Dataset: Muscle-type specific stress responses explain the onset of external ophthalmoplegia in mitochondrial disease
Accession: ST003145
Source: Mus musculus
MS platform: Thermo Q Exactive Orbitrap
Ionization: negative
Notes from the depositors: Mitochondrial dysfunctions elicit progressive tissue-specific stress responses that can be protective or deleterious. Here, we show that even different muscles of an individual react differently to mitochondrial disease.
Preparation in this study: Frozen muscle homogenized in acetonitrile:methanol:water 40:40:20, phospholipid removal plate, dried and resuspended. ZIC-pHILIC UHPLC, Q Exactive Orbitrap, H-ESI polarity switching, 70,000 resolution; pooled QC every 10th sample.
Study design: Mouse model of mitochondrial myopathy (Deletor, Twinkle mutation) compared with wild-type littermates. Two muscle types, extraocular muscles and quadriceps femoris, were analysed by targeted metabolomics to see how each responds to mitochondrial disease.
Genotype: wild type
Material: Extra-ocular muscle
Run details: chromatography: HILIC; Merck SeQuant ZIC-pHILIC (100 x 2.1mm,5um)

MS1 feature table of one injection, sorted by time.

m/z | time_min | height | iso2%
180.034 | 4.06 | 1.0e6 | -
173.082 | 4.06 | 1.0e6 | -
215.092 | 4.06 | 9.7e5 | -
147.066 | 4.06 | 9.4e5 | -
187.109 | 4.06 | 9.2e5 | -
143.090 | 4.06 | 9.1e5 | -
159.066 | 4.06 | 9.1e5 | -
121.578 | 4.06 | 8.9e5 | -
227.140 | 4.06 | 8.9e5 | -
145.051 | 4.06 | 8.9e5 | -
134.047 | 4.06 | 8.8e5 | -
199.098 | 4.06 | 8.7e5 | -
183.103 | 4.06 | 8.7e5 | -
131.071 | 4.06 | 8.4e5 | -
144.067 | 4.06 | 8.0e5 | -
324.058 | 4.06 | 8.0e5 | -
333.156 | 4.06 | 7.9e5 | -
146.028 | 4.06 | 7.7e5 | -
201.077 | 4.06 | 7.5e5 | -
187.061 | 4.06 | 6.8e5 | -
202.109 | 4.06 | 6.4e5 | -
231.135 | 4.06 | 6.1e5 | -
201.125 | 4.06 | 5.6e5 | -
131.035 | 4.06 | 5.5e5 | -
133.051 | 4.06 | 5.4e5 | -
217.108 | 4.06 | 5.3e5 | -
181.087 | 4.06 | 5.2e5 | -
189.077 | 4.06 | 5.0e5 | -
113.025 | 4.06 | 5.0e5 | -
128.035 | 4.06 | 4.8e5 | -
136.082 | 4.06 | 4.8e5 | -
155.071 | 4.06 | 3.9e5 | -
237.091 | 4.06 | 3.9e5 | -
197.082 | 4.06 | 3.0e5 | -
724.679 | 4.06 | 3.0e5 | -
125.036 | 4.08 | 3.6e6 | -
229.145 | 4.08 | 1.4e6 | -
85.030 | 4.08 | 1.2e6 | -
73.030 | 4.08 | 1.2e6 | -
173.046 | 4.08 | 8.2e5 | -
